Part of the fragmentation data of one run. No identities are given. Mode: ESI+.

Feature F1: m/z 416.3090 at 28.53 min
# m/z (Th)	int %
91.0493	8
93.0643	9
95.0801	9
105.0658	14
107.0840	12
109.1071	10
119.0852	15
123.1140	10
133.0997	13
323.2682	40
324.2712	9
337.2365	11
339.1926	20
340.1939	20
341.2864	28
345.2296	10
354.2022	9
355.2143	57
356.2199	22
357.2191	8
369.2301	15
371.2276	13
385.2687	34
387.2425	25
397.3026	18
399.2815	10
414.2744	16
416.3102	100

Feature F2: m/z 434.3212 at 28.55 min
# m/z (Th)	int %
91.0501	3
93.0644	3
95.0814	5
105.0677	8
107.0854	9
109.0966	6
117.0658	1
119.0833	7
121.0977	4
131.0822	4
133.0992	4
135.1186	3
145.1071	2
280.1928	2
294.2053	1
323.2713	23
324.2758	6
341.2815	39
342.2866	9
356.2205	2
398.3047	2
401.2521	2
403.2717	2
416.3154	100
417.3191	26
418.3186	4
432.3002	4
434.3191	4

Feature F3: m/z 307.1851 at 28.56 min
# m/z (Th)	int %
91.0478	8
95.0785	3
99.0705	3
102.9482	3
103.0466	3
105.0601	4
108.0385	3
109.0918	4
111.0793	3
118.0674	3
133.0954	3
135.0986	3
136.9745	23
144.0411	3
147.0743	3
154.9875	10
172.9888	7
187.0575	3
216.0975	3
247.1631	3
263.1914	4
264.1833	3
271.0531	3
272.2156	3
275.7119	3
289.2300	6
290.1730	4
305.1616	100

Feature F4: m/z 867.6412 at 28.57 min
# m/z (Th)	int %
323.2710	34
341.2717	32
347.2422	15
348.2343	16
349.2518	41
350.2672	14
351.2565	36
371.1605	15
395.2749	32
416.3075	73
417.3172	100
418.3336	26
434.3307	38
435.3359	34
436.3472	21
437.1825	19
438.2391	14
443.2088	18
444.1969	15
448.2209	16
477.2626	34
478.2848	62
479.2767	15
505.1956	16
543.2288	36
559.1871	35
801.4484	19
838.2686	14

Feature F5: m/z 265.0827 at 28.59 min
# m/z (Th)	int %
63.0745	9
88.9458	19
98.0331	6
98.0903	18
98.9378	5
99.0073	15
101.0629	22
105.0812	18
106.0716	16
108.0413	44
109.0503	19
109.1030	18
110.0791	7
111.0984	21
118.0197	21
119.0444	12
121.0271	27
124.0737	100
126.0578	16
128.1090	8
136.0439	49
137.0568	15
139.0840	18
144.0798	17
145.0816	32
191.0877	8
237.0926	18
238.0444	14

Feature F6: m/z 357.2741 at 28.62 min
# m/z (Th)	int %
91.0494	8
93.0644	6
95.0819	9
101.0580	2
105.0685	20
106.0713	2
107.0846	13
108.0861	1
109.0993	8
110.1036	1
117.0676	2
119.0832	13
121.0994	8
131.0859	3
133.0989	7
135.1137	5
145.1004	2
147.1157	3
161.1346	2
257.2252	3
261.1833	2
275.2019	8
276.2064	2
289.2176	2
321.2580	3
339.2680	5
340.2691	2
357.2787	100

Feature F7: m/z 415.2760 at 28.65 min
# m/z (Th)	int %
335.2033	1
413.2761	1
415.2819	100

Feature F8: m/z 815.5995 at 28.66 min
# m/z (Th)	int %
107.0845	2
115.0744	3
285.2360	2
319.2436	5
320.2419	3
337.2491	8
338.2562	6
357.2790	6
368.3032	4
369.2799	93
370.2824	55
371.2831	7
386.3109	4
387.2897	100
388.2919	60
389.2932	12
395.2446	8
405.3009	22
406.3023	14
407.3044	2
413.2658	2
415.2765	3
423.3081	6
424.3100	5
425.2241	2
426.2550	5
427.2809	91
428.2795	4

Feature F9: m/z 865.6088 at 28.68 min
# m/z (Th)	int %
357.2850	1
415.2729	1
443.3120	24
444.3153	23
445.2940	100
446.2950	26
447.3043	4
463.3109	3
464.2977	1
477.2635	1
507.2727	1
557.2365	1

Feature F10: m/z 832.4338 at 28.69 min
# m/z (Th)	int %
313.2338	3
334.2244	2
369.2797	5
370.2770	2
387.2904	3
388.2836	2
404.2752	2
413.2592	4
415.2739	2
427.2775	9
428.2867	6
429.2813	3
431.2631	4
440.3411	8
441.3241	5
442.2881	10
443.3102	100
444.3131	11
445.2906	7
473.2069	4
474.2112	3
475.2203	3
491.2326	2
543.2308	5
557.2397	2
691.3301	2
801.4619	3
832.4371	45

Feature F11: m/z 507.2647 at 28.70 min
# m/z (Th)	int %
100.0724	2
102.0505	1
108.0431	19
109.0418	1
118.0613	1
124.0364	2
126.0539	13
132.0729	1
135.0558	6
136.0388	100
137.0413	7
146.0625	2
148.0669	1
154.0516	12
191.0844	2
237.0911	4
395.2231	1
413.2339	2
427.2855	3
428.2873	2
431.2469	4
449.2629	7
470.3633	8
471.3633	3
477.2567	1
488.3675	2
489.3768	1
505.3025	3

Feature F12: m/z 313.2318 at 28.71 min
# m/z (Th)	int %
95.0781	1
100.0719	16
100.9986	5
101.0677	1
102.9989	1
105.0675	1
118.0788	1
277.2094	1
311.2183	1
313.2340	100

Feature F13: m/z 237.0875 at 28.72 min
# m/z (Th)	int %
52.9126	6
84.9465	37
95.0808	38
97.0256	31
101.0000	59
105.0896	13
106.0583	32
107.9064	12
108.0459	100
121.1001	68
122.0862	36
123.0736	25
125.0521	34
130.0569	91
135.0537	52
135.1098	35
136.0345	28
154.0467	39
159.0690	32
181.8177	5
183.8825	4
191.0989	12

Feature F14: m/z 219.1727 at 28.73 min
# m/z (Th)	int %
91.0484	100
95.0802	13
97.0568	29
104.0636	14
105.0706	95
106.0666	17
107.0788	79
109.1021	34
111.0770	14
115.0530	30
119.0818	35
121.0935	52
125.0974	28
128.0602	56
129.0661	26
131.0843	24
133.0939	17
134.1015	12
135.1100	15
137.0936	14
142.0779	19
143.0797	14
145.0564	21
147.1110	19
149.1001	21
157.0939	26
177.1366	19
219.1689	22

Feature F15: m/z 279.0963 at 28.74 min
# m/z (Th)	int %
91.0442	9
92.0542	5
93.0251	8
95.0810	14
96.0874	5
105.0687	7
107.0795	5
109.1027	9
111.1108	12
115.0565	11
119.0812	6
121.0290	85
122.1005	5
123.0746	6
130.0662	4
131.0803	4
133.0831	5
147.0277	4
149.0206	100
150.0316	7
156.0907	5
159.0102	4
159.1059	6
181.0845	4
187.1472	5
250.9953	3
263.1928	5
277.1838	5

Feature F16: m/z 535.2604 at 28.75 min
# m/z (Th)	int %
108.0402	4
126.0395	9
132.0424	3
135.0491	1
136.0392	61
137.0410	5
154.0509	9
160.0398	13
161.0430	1
166.0501	2
178.0553	2
237.0854	1
261.0875	14
262.0954	2
265.0782	2
267.0961	3
279.0978	100
280.1027	11
281.1013	2
297.1125	1
457.2908	1
480.2925	5
481.2976	2
498.3042	6
499.3450	1
516.3117	5
517.3194	2
533.3424	25

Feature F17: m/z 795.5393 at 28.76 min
# m/z (Th)	int %
375.2605	1
405.3091	1
499.2535	1
778.4383	1
795.5440	100

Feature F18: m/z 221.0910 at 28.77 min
# m/z (Th)	int %
91.0496	53
93.0639	21
94.0747	11
95.0848	34
103.0501	13
105.0703	52
106.0780	16
107.0881	24
108.0775	17
109.1072	14
112.0211	12
113.0263	100
114.0306	33
115.0519	26
117.0660	24
119.0836	51
120.0892	35
121.0966	13
126.0313	33
131.0829	22
132.0722	15
135.1102	15
136.1483	12
137.0928	12
143.0281	12
143.0859	16
144.0496	46
149.0293	13

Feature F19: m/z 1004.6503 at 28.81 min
# m/z (Th)	int %
423.3039	1
433.2714	1
477.2544	2
515.2975	3
516.2783	1
528.2316	1
528.3752	1
529.3309	2
530.3521	1
583.3081	1
585.3891	1
587.3468	1
611.2985	1
612.3250	1
613.3240	3
614.3183	1
615.3470	2
616.3097	1
617.3968	1
976.6553	2
977.6367	1
988.6292	1
989.5928	1
1004.6495	100

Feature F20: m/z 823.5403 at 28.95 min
# m/z (Th)	int %
357.2744	5
363.3091	4
364.2798	4
387.2654	3
395.2285	7
396.2386	5
405.3029	4
409.2742	3
413.2421	12
414.2351	8
416.2885	3
431.2536	100
432.2569	79
433.2556	26
434.2594	11
435.2752	6
437.2391	3
449.2527	45
450.2607	25
451.2605	6
467.2678	15
468.2722	10
469.2660	3
487.2240	5
547.3005	4
628.9179	4
630.4095	3
823.5460	45

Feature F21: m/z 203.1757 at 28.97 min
# m/z (Th)	int %
91.0495	35
93.0659	7
95.0810	50
103.0521	19
104.0538	8
105.0687	100
106.0726	5
107.0831	42
109.0982	60
110.0999	5
115.0504	32
116.0618	8
117.0645	23
119.0837	54
120.0889	8
121.0980	19
123.1140	24
124.1099	6
128.0631	4
129.0711	8
130.0753	4
131.0827	6
132.0887	4
133.1013	28
134.1023	5
145.1075	4
147.1179	10
161.1330	7

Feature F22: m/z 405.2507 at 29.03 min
# m/z (Th)	int %
105.0709	15
107.0787	14
111.0066	55
112.0086	7
120.0422	6
121.0956	11
129.0184	83
138.9998	26
157.0111	16
185.0854	14
265.1461	7
317.1720	7
319.1561	28
327.2242	54
329.1912	13
351.2899	9
355.2630	11
357.2806	62
367.2945	10
369.3129	20
373.2666	7
385.3047	10
387.3018	18
388.3015	7
389.2679	9
402.2777	9
403.2910	100
403.4582	7

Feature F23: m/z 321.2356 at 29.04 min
# m/z (Th)	int %
91.0403	4
93.0669	3
95.0766	4
96.0422	5
100.9965	9
105.0671	6
107.0766	4
110.0594	4
112.0213	4
119.0733	7
121.0978	3
123.0834	5
130.9943	4
133.0988	4
134.0827	3
264.1055	3
277.1382	3
277.1976	5
278.1663	3
287.2379	7
289.1711	3
290.7282	3
301.1666	4
303.2271	4
305.2426	7
317.1287	3
319.2172	54
321.2389	100

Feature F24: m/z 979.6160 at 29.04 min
# m/z (Th)	int %
359.2375	4
371.1570	13
405.2028	15
413.2974	5
425.2063	10
445.3093	13
447.2896	15
448.2495	5
449.3057	6
454.2570	5
465.2701	5
487.2326	27
489.2297	9
503.2128	5
536.2863	5
544.3732	6
556.3866	5
557.2651	12
558.2548	18
559.2496	9
581.2411	6
581.3209	5
589.3217	6
751.3155	5
804.6121	5
951.5970	6
952.6232	6
979.6188	100

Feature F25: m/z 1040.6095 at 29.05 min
# m/z (Th)	int %
299.2497	2
347.2451	12
348.2489	3
371.1710	3
385.2854	4
425.2062	4
465.2468	2
487.2339	7
488.2187	3
505.2305	2
506.3607	2
507.3530	3
509.2910	3
528.3526	2
535.2277	2
557.2476	3
600.3073	2
601.3063	2
617.4333	9
618.3173	4
618.4365	4
620.3218	3
625.2972	2
639.2366	2
694.4976	2
903.5648	2
1038.6251	3
1040.6160	100

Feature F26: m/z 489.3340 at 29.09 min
# m/z (Th)	int %
120.0433	3
133.0809	1
281.2158	1
359.2089	2
372.2148	1
437.1753	1
445.1705	1
463.2076	1
471.3273	1
487.2361	12
489.3386	100

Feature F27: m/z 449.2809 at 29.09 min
# m/z (Th)	int %
119.0784	3
174.1276	4
287.1579	4
289.1985	4
322.2408	3
343.1759	4
349.2560	4
370.2307	12
371.1632	73
372.1713	13
373.1708	6
379.2990	12
380.2906	5
389.2956	11
397.3041	8
401.1964	3
405.1984	12
406.1965	4
415.3083	17
416.3211	7
419.1870	10
419.2957	5
430.3243	4
431.2709	5
434.2745	3
446.3157	6
447.0235	3
447.3279	100

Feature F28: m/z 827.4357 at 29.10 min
# m/z (Th)	int %
259.0361	5
265.0815	8
293.2005	6
296.2312	3
355.2679	3
359.2456	8
361.2465	4
362.2206	4
365.1925	13
371.1663	5
372.1765	5
377.2054	4
391.2971	4
397.2891	4
419.2691	7
423.3074	3
425.2113	100
425.3588	10
426.2128	58
427.2241	10
428.2264	4
481.2266	4
487.2187	8
557.2421	35
558.2445	22
559.2424	8
562.8347	4
573.2137	14

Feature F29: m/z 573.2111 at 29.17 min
# m/z (Th)	int %
131.0652	10
257.0883	33
277.2231	8
293.2026	7
299.2545	17
301.0792	44
302.0814	13
303.0247	50
304.0326	8
317.2100	13
321.0417	83
333.1862	8
339.0549	18
340.0489	10
371.2498	11
394.2195	21
437.2263	13
447.2542	7
485.2726	8
523.2914	9
525.2971	8
553.3072	9
555.3954	8
559.3733	13
569.3095	9
570.3627	34
570.8568	36
571.2776	100

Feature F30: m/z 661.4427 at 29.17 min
# m/z (Th)	int %
136.0366	1
265.0816	1
361.2323	1
365.0992	1
371.1619	1
397.2413	1
573.2273	1
595.3470	1
619.4026	7
620.4015	2
647.4364	1
658.4128	1
658.9043	1
659.4108	2
661.4487	100

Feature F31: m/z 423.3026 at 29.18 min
# m/z (Th)	int %
365.1942	3
391.1939	1
421.2976	2
423.3063	100

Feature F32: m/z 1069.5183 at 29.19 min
# m/z (Th)	int %
136.0393	2
164.0349	6
237.0814	2
265.0812	95
266.0832	14
267.0809	2
371.1625	2
433.2053	1
533.2981	1
535.2644	100
536.2708	27
537.2709	8
538.2787	2
557.2504	7
558.2515	3
571.2726	1
719.3287	2
1067.6477	2

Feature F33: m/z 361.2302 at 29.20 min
# m/z (Th)	int %
91.0484	4
105.0675	2
107.0499	2
117.0578	1
118.0567	1
131.0829	1
174.1258	1
273.1101	1
283.2075	1
303.1453	2
305.1755	2
309.1916	1
310.1800	1
311.1848	1
313.1231	1
327.1966	22
328.1989	10
329.1924	2
330.2010	1
331.1594	1
343.2702	2
345.2074	14
346.2106	5
347.1988	2
348.1953	1
351.1420	1
359.2467	2
361.2346	100

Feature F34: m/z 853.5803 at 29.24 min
# m/z (Th)	int %
320.2328	8
331.2151	4
371.1658	9
423.3039	100
424.3108	19
432.2289	5
455.2052	6
455.3209	10
456.1898	5
457.3018	4
459.3654	4
472.3230	4
473.3038	5
474.2698	5
476.2614	7
503.2880	4
508.3073	7
557.2408	29
558.2589	8
571.2545	19
572.2880	6
580.8384	5
643.4158	4
687.4787	3
719.3192	7
837.5544	7
839.5561	4
853.5867	79

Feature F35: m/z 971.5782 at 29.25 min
# m/z (Th)	int %
423.3068	100
424.3095	64
425.3116	12
426.3152	3
571.2726	6
572.2693	7
573.2795	2

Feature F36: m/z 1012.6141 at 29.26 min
# m/z (Th)	int %
279.1031	1
371.1642	5
372.2046	1
423.3064	7
424.3075	1
445.2798	1
451.1949	1
463.2841	1
465.2988	3
466.3050	2
467.2790	1
479.3194	1
487.2243	1
549.2789	1
550.2861	2
557.2396	1
571.2599	6
572.2735	1
613.3134	1
615.3054	2
616.2853	1
671.4324	1
687.3704	1
719.3254	1
877.4836	1
984.6545	2
985.6160	1
1012.6153	100

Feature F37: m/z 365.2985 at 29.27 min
# m/z (Th)	int %
91.0484	5
93.0619	5
95.0761	6
100.0714	4
105.0701	22
106.0666	5
107.0844	4
109.0962	4
119.0849	8
121.0352	8
123.1174	7
131.0794	5
134.0951	7
139.1223	4
145.0953	4
278.2312	4
287.1479	7
289.2288	100
290.2378	6
307.2247	5
310.1231	4
321.1104	4
335.2413	7
335.6859	4
348.2619	4
349.1504	4
349.2815	5
363.2649	34

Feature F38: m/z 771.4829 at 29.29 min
# m/z (Th)	int %
120.0375	2
262.2534	3
270.1402	2
361.2326	1
371.1611	8
372.1855	1
373.2422	2
377.1911	1
397.2647	1
423.3060	26
424.3103	7
425.3064	1
443.2751	2
471.3017	2
473.3067	2
474.3218	1
485.2991	1
491.2709	3
513.2501	1
572.5369	2
573.5393	2
590.5520	6
591.5533	2
685.3697	2
752.6016	5
753.6183	3
769.4615	9
771.4857	100

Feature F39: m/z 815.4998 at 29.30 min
# m/z (Th)	int %
120.0489	2
261.1408	5
330.0921	2
331.1785	3
341.2104	3
371.1559	9
377.1944	3
395.2695	3
396.2697	3
401.3208	6
417.2845	9
419.2800	6
423.3043	36
424.3029	12
425.3026	3
441.1421	3
445.3250	4
471.2996	3
491.2682	17
492.2638	3
507.2898	3
513.2563	6
514.2625	2
531.2730	3
554.3184	2
605.2434	2
683.4189	5
815.5067	100

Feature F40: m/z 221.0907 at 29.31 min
# m/z (Th)	int %
95.0077	2
95.0932	5
102.9599	9
104.0549	26
107.0804	36
109.0710	14
110.0641	19
112.0333	39
113.0247	42
114.0247	10
116.0528	11
119.0677	10
120.0431	100
121.9060	3
126.0352	13
131.0535	11
133.0911	10
136.0155	13
142.1297	8
161.0689	5
173.1736	2
221.0883	9

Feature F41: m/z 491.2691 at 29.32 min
# m/z (Th)	int %
92.0450	4
119.0578	7
120.0424	100
121.0455	7
130.0635	3
131.0618	1
132.0578	1
175.0892	3
176.0785	1
221.0989	2
270.1482	24
271.1510	4
288.1605	1
372.2163	2
389.2062	1

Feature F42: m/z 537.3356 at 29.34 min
# m/z (Th)	int %
108.0423	1
111.0410	1
120.0781	7
126.0523	1
127.0357	2
135.0538	1
136.0383	14
137.0419	1
146.0256	1
154.0510	2
164.0357	1
265.0827	11
266.0827	2
287.1414	1
303.1446	1
329.2003	2
359.2451	3
360.2502	1
363.2082	1
445.2296	1
465.2485	1
535.3237	1
537.3382	100

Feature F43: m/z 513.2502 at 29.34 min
# m/z (Th)	int %
94.0607	17
98.9806	8
105.0627	1
120.0784	100
121.0780	2
123.1112	2
124.9975	21
130.0654	1
132.0739	2
138.0918	6
174.1249	3
218.0605	8
277.2105	2
293.1683	22
294.1703	2
299.2539	2
301.1431	4
302.1254	2
415.2873	2
429.3190	1
430.3202	5
435.3020	1
437.2072	3
465.2343	2
498.3007	6
510.2970	5
511.3101	9
511.5493	3

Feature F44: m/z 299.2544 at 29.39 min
# m/z (Th)	int %
93.0691	5
95.0803	13
97.0689	4
101.0016	7
102.9979	3
103.0908	4
105.0887	8
107.0429	5
107.0881	5
109.0966	24
110.9739	5
113.0570	4
116.0519	6
119.0358	4
121.0941	2
123.1138	6
126.0323	19
128.0583	4
130.0229	5
131.0748	3
133.0968	6
209.0383	3
251.7665	2
255.1474	6
282.2726	3
293.8065	5
297.2406	100
297.6744	4

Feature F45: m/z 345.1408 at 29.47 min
# m/z (Th)	int %
93.0661	11
101.0068	8
109.0972	17
111.0506	9
118.0642	8
125.0452	8
132.0800	8
133.0931	11
136.0182	17
144.0728	7
259.1321	9
264.0781	8
266.2451	8
270.2716	10
271.1970	9
287.2166	17
299.1781	14
309.2124	10
313.2033	10
314.1797	13
315.2007	18
316.1612	8
317.1807	14
327.1980	31
329.2134	10
331.2098	23
342.2927	10
343.2508	100

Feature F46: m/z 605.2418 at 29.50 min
# m/z (Th)	int %
243.0740	1
287.0648	17
288.0668	3
297.2379	49
298.2408	12
299.2364	2
301.1404	33
302.1458	4
303.1473	2
329.1684	49
330.1778	6
341.1718	10
342.1736	4
399.2748	1
442.2209	21
443.2213	5
537.3367	1
542.3442	3
543.3558	1
557.3038	2
572.3991	9
573.3941	5
574.4042	2
575.3689	1
576.3060	2
577.2595	1
603.3883	6
605.2460	100

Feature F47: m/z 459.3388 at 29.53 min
# m/z (Th)	int %
105.0690	1
107.0906	1
118.0658	1
119.0816	1
277.0038	2
289.2089	1
334.2159	1
337.1999	1
353.2069	2
365.1433	5
371.2377	1
383.1600	3
397.2804	1
401.1567	3
402.3072	1
405.1949	1
419.1812	24
420.1837	2
423.3216	1
424.3054	1
427.2640	2
437.1844	11
438.1972	3
441.3204	2
442.1913	1
456.7836	2
457.3199	24
459.3366	100

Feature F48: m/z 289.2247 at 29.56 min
# m/z (Th)	int %
91.0495	3
96.0760	2
103.0163	3
105.0502	3
106.0787	3
107.0171	6
107.0887	3
109.1012	2
113.0486	2
115.0631	4
120.0309	3
121.0368	12
124.0709	2
126.0649	2
145.0903	2
146.0871	3
148.1588	3
149.1665	3
155.9372	2
177.0985	4
233.1604	21
247.1734	4
258.1873	3
261.1359	2
271.2141	5
273.2437	3
287.7054	5
289.2290	100

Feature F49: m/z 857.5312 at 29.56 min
# m/z (Th)	int %
342.2763	13
359.2510	11
368.4225	29
375.2591	15
393.2755	18
423.3098	66
424.3044	19
432.2121	14
441.3133	15
475.3344	22
476.3283	31
477.2870	13
521.3276	31
522.3346	39
523.3451	12
534.1984	15
535.2061	18
573.3864	14
604.3574	22
605.3542	24
606.3832	11
649.3854	34
650.3907	100
651.4126	19
725.4582	13
840.5230	13
841.4971	13
857.5308	84

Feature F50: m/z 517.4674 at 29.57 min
# m/z (Th)	int %
95.0828	1
105.0693	1
107.0798	1
108.0435	3
110.0584	1
119.0789	1
120.0754	2
123.1138	11
124.1089	1
126.0600	1
136.0374	11
154.0509	1
309.2210	1
332.2157	2
361.2237	1
362.2170	1
378.3397	1
414.3007	5
419.1707	2
423.1899	1
437.1990	1
441.3365	1
444.3822	7
445.3836	2
446.3876	1
479.1873	2
515.3502	7
517.4707	100

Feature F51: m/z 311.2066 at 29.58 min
# m/z (Th)	int %
95.0882	5
100.9976	100
106.0615	6
107.1000	7
109.0965	15
110.0564	4
111.1175	5
119.0818	5
122.1019	4
125.1336	4
131.0864	6
132.0806	6
135.1132	8
136.9710	10
154.0782	5
162.1264	4
271.2222	4
274.1659	8
275.2049	5
279.1847	6
280.1206	5
284.9452	4
294.1267	4
294.6794	6
297.1278	5
299.0959	7
303.6753	5
309.2035	20

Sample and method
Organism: Streptomyces
Instrument: GCT
Study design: Streptomyces isolates were obtained from marine sponges around an island and profiled by mass spectrometry. The runs are four different isolates without replicates or a designed comparison.
Setting: marine sponge-associated
Material: bacterial culture isolated from marine sponge
Project: Streptomyces from around Sabang island
